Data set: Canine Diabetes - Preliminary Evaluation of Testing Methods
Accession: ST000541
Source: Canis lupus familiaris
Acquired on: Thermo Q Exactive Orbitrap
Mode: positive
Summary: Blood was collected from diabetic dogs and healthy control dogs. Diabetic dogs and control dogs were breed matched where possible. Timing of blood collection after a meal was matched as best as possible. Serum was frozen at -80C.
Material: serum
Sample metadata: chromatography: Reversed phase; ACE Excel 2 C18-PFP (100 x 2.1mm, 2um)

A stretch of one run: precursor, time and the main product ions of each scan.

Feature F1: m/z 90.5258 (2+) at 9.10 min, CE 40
strong (>30%): 56.965 76.515
medium (5-30%): 67.510 88.023 145.903
weak (<5%): 80.284 129.240

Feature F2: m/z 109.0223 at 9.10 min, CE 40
strong (>30%): 87.004
medium (5-30%): 72.937 86.007 96.010
weak (<5%): 77.999

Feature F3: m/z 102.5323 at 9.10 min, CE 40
strong (>30%): 56.965 88.023
medium (5-30%): 79.018
weak (<5%): 61.040 97.029

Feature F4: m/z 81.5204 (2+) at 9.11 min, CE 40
strong (>30%): 56.965 76.515
medium (5-30%): 50.221 51.261 51.636 61.816 65.912 67.510 84.536 88.207 100.085 119.868 141.596

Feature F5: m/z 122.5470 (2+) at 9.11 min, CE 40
strong (>30%): 56.965 67.510 76.515 79.018 88.023
medium (5-30%): 58.505 70.013 97.029
weak (<5%): 90.526 99.531

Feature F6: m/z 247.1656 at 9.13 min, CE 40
strong (>30%): 124.087
medium (5-30%): 70.536 78.855 81.404 92.082 149.482 188.733 204.668

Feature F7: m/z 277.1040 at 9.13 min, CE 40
strong (>30%): 277.104
medium (5-30%): 86.700 88.885 109.610 122.535 161.500

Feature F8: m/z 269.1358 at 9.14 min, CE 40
strong (>30%): 52.840 59.861 63.295 64.644 76.291 92.083 165.314 241.403 269.136

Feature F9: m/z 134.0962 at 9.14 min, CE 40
strong (>30%): 98.008 99.006
medium (5-30%): 90.001 106.065 134.097

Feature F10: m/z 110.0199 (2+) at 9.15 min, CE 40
strong (>30%): 87.004
medium (5-30%): 77.999 87.506 96.009 98.512 113.963 131.974
weak (<5%): 72.937 97.010

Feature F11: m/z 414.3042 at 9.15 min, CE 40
strong (>30%): 59.049
medium (5-30%): 89.059 107.970 146.138 194.880 218.097 375.461 409.265

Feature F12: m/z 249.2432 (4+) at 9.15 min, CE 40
strong (>30%): 73.138 78.853 83.329 90.955 104.845 105.502 106.007 125.089 140.143 153.259 158.012 166.395 203.072 260.609 521.623 881.584

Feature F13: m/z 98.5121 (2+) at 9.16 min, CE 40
strong (>30%): 56.965 57.045 72.044 87.004 113.964 131.974
medium (5-30%): 51.614 57.053 59.455 65.168 67.510 68.993 71.049 76.515 96.009 128.401 154.858 169.765

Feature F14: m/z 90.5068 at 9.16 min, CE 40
strong (>30%): 56.965 76.515
medium (5-30%): 67.510 85.520 88.023
weak (<5%): 79.018

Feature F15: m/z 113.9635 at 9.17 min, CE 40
strong (>30%): 71.029 80.034
weak (<5%): 91.001

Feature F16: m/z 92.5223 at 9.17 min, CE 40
strong (>30%): 60.958 74.718 78.512

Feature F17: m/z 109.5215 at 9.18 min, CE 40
strong (>30%): 87.004
medium (5-30%): 72.937 86.006 96.009

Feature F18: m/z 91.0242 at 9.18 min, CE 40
strong (>30%): 56.965 67.510 76.515
medium (5-30%): 54.194 56.362 72.309 84.969 85.520 88.023

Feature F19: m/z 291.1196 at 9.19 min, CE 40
strong (>30%): 75.321 143.828 182.969 187.393 192.752 291.119

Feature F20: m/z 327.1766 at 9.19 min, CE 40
strong (>30%): 57.127 65.296 91.055 99.263 133.754 173.761 235.937 237.549 242.929

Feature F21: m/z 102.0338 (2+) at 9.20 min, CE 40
strong (>30%): 56.965 67.510 76.515 79.018 88.023
medium (5-30%): 58.505 60.045 61.040 85.520

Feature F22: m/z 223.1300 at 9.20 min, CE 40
strong (>30%): 56.943 72.937 113.964 131.974 159.968
medium (5-30%): 68.066 95.904 97.968 111.016 132.959 141.959 155.974 176.980 177.956 183.997 193.993 212.802 219.838

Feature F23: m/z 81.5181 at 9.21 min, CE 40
strong (>30%): 56.965 67.510 76.515
medium (5-30%): 51.783 56.917 58.123 66.773

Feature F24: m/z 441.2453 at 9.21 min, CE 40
strong (>30%): 441.243
medium (5-30%): 161.882 182.189 263.183 325.058

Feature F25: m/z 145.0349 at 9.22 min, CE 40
strong (>30%): 62.929 121.966 122.019
medium (5-30%): 78.997 84.960 90.020 97.008
weak (<5%): 99.003 102.970 145.036

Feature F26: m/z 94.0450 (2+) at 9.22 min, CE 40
strong (>30%): 71.029 80.034
medium (5-30%): 59.521 68.526 71.530 72.028 80.535 82.537
weak (<5%): 81.033 118.035

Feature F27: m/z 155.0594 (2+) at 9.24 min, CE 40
strong (>30%): 72.937 90.948 113.963 131.974
medium (5-30%): 56.965 67.054 108.958 175.028 193.039 198.044
weak (<5%): 109.101

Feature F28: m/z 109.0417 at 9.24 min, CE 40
strong (>30%): 87.004
medium (5-30%): 72.937 86.007 96.009
weak (<5%): 77.999

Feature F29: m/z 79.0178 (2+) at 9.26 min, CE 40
strong (>30%): 56.965 60.045
medium (5-30%): 52.019 53.197 61.040 69.246 76.515 101.468 149.324

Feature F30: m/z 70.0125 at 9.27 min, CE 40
strong (>30%): 69.045
medium (5-30%): 70.029 70.048 70.065
weak (<5%): 70.040

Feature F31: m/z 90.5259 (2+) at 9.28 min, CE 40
strong (>30%): 56.965 76.515
medium (5-30%): 52.331 67.510 68.536 77.271 84.641 86.176 101.712 114.896 116.075

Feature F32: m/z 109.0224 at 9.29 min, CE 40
strong (>30%): 87.004
medium (5-30%): 72.937 86.007 96.009
weak (<5%): 77.999

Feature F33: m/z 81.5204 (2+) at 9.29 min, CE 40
strong (>30%): 56.965 76.515
medium (5-30%): 54.034 66.603 67.510 88.438 91.130 128.543 140.459

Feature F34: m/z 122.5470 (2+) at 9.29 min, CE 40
strong (>30%): 56.965 67.510 76.515 79.018 88.023
medium (5-30%): 58.505 70.013 97.029
weak (<5%): 85.521 88.525 90.526 99.531

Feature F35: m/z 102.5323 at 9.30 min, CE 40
strong (>30%): 56.965 88.023
medium (5-30%): 61.040 79.018

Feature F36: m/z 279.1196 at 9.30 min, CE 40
strong (>30%): 279.121
medium (5-30%): 183.992 241.175 264.745

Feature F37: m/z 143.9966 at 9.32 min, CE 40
strong (>30%): 62.929 121.966 122.019
medium (5-30%): 78.997 81.014 84.960 90.020 97.008
weak (<5%): 56.965 99.003

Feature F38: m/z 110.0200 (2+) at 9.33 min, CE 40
strong (>30%): 87.004 113.963
medium (5-30%): 72.937 87.506 96.009 98.512 131.974

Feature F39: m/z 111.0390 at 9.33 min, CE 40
strong (>30%): 87.004 96.009
medium (5-30%): 56.965 72.937 88.004 97.010

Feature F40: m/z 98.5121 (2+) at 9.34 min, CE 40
strong (>30%): 56.965 57.045 87.004 113.963 131.974
medium (5-30%): 60.958 71.049 72.044 76.515 96.010 118.327 180.790 189.935 196.479

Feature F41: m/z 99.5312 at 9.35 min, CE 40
strong (>30%): 56.965 57.045 83.013
medium (5-30%): 87.004 90.872 96.976

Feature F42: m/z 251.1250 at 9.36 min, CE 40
strong (>30%): 50.975 58.031 59.905 92.077 210.783 236.250 251.126

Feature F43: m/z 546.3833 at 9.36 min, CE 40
strong (>30%): 71.998 85.117 89.060 136.096 186.066

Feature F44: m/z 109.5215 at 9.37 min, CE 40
strong (>30%): 87.004
medium (5-30%): 72.937 86.007 96.009
weak (<5%): 77.999

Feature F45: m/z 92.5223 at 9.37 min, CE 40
strong (>30%): 57.866 78.512

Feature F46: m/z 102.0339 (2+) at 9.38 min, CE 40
strong (>30%): 56.965 67.510 76.515 88.023
medium (5-30%): 58.505 60.045 79.018 85.521
weak (<5%): 61.040

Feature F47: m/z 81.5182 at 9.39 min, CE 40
strong (>30%): 56.965
medium (5-30%): 54.034 75.060

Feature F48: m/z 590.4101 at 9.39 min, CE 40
strong (>30%): 85.918 89.060 116.918 156.851 199.861

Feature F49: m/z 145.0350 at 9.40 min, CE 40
strong (>30%): 62.929 121.966 122.019
medium (5-30%): 60.958 81.014 84.960 90.020 97.008 102.970
weak (<5%): 78.997 99.004 145.036

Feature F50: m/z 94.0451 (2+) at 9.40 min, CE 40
strong (>30%): 71.029 80.034
medium (5-30%): 59.521 68.527 71.530 72.028 80.535 82.537
weak (<5%): 100.024

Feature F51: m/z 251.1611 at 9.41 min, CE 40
strong (>30%): 251.160
medium (5-30%): 63.927 103.955 195.202

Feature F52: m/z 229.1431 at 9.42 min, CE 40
strong (>30%): 57.987 86.270 115.688 129.683 178.297

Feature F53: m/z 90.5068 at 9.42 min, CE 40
strong (>30%): 56.965 67.510 76.515
medium (5-30%): 50.586 65.521 72.264 85.521 88.023 88.301

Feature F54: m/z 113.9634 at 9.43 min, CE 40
strong (>30%): 71.029 80.034
weak (<5%): 91.001

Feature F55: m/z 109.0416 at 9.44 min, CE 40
strong (>30%): 87.004
medium (5-30%): 72.937 86.006 96.009
weak (<5%): 77.999

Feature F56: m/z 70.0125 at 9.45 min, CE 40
strong (>30%): 69.045
medium (5-30%): 70.029 70.048 70.065
weak (<5%): 70.040

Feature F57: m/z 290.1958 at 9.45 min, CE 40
strong (>30%): 54.381 57.105 81.200 150.279 186.499 214.912

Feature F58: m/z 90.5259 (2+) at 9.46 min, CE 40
strong (>30%): 56.965 67.510
medium (5-30%): 65.910 76.515 149.022 175.769

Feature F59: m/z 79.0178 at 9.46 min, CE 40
strong (>30%): 56.965 60.045
medium (5-30%): 67.510 73.927 75.394 76.515

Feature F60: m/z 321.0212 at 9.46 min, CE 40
strong (>30%): 68.993 187.836 273.281 305.942

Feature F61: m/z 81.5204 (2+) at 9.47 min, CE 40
strong (>30%): 56.965 67.510 76.515
medium (5-30%): 57.453 65.375 65.458 87.542 87.548 90.110 130.811 136.073 149.121

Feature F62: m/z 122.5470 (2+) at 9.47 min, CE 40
strong (>30%): 56.965 67.510 76.515 79.018 88.023
medium (5-30%): 58.505 70.013 90.526 97.029
weak (<5%): 85.521 88.525 99.531

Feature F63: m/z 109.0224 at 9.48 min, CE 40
strong (>30%): 87.004
medium (5-30%): 86.007 96.009
weak (<5%): 72.937 77.999
